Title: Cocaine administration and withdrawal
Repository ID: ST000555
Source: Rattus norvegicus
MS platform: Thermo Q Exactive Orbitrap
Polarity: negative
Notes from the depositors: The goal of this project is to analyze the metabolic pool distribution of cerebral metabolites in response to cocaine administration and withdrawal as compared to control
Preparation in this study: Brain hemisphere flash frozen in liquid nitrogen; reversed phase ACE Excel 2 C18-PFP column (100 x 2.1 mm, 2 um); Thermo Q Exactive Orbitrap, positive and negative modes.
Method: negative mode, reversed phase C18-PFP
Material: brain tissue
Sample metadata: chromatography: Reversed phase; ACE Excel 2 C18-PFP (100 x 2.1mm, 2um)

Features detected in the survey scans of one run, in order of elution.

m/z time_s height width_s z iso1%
807.3 347 9.4e3 6 - -
662.7 347 9.4e3 7 - -
727.8 347 8.7e3 3 - -
637.7 347 8.2e3 4 - -
165.1 347 7.5e3 3 - -
680.4 347 6.9e3 5 - -
269.3 347 6.2e3 8 - -
313.3 347 5.9e3 6 - -
860.7 348 3.8e4 6 - -
406.4 348 2.0e4 3 - -
601.5 348 1.7e4 9 - -
682.5 348 1.6e4 6 - -
944.3 348 1.5e4 8 - -
881.4 348 1.4e4 5 - -
213.2 348 1.1e4 10 - -
706.5 348 1.0e4 3 - -
678.6 348 9.9e3 4 - -
993.8 348 9.9e3 6 - -
707.2 348 8.9e3 3 - -
316.1 348 8.7e3 5 - -
348.3 348 7.3e3 4 - -
748.9 348 6.8e3 4 - -
474.8 348 6.1e3 3 - -
423.4 348 5.9e3 6 - -
417.5 348 2.5e4 3 - -
376.2 348 2.1e4 2 - -
694.4 348 1.8e4 7 - -
129.0 348 1.6e4 39 - -
501.3 348 1.5e4 5 - -
811.6 348 1.5e4 8 - -
846.6 348 1.4e4 3 - -
655.7 348 1.3e4 3 - -
837.8 348 1.2e4 3 - -
947.4 348 1.1e4 3 - -
699.4 348 1.1e4 10 - -
939.3 348 1.1e4 4 - -
822.5 348 1.1e4 5 - -
239.2 348 1.0e4 5 - -
686.7 348 9.4e3 9 - -
843.2 348 9.1e3 3 - -
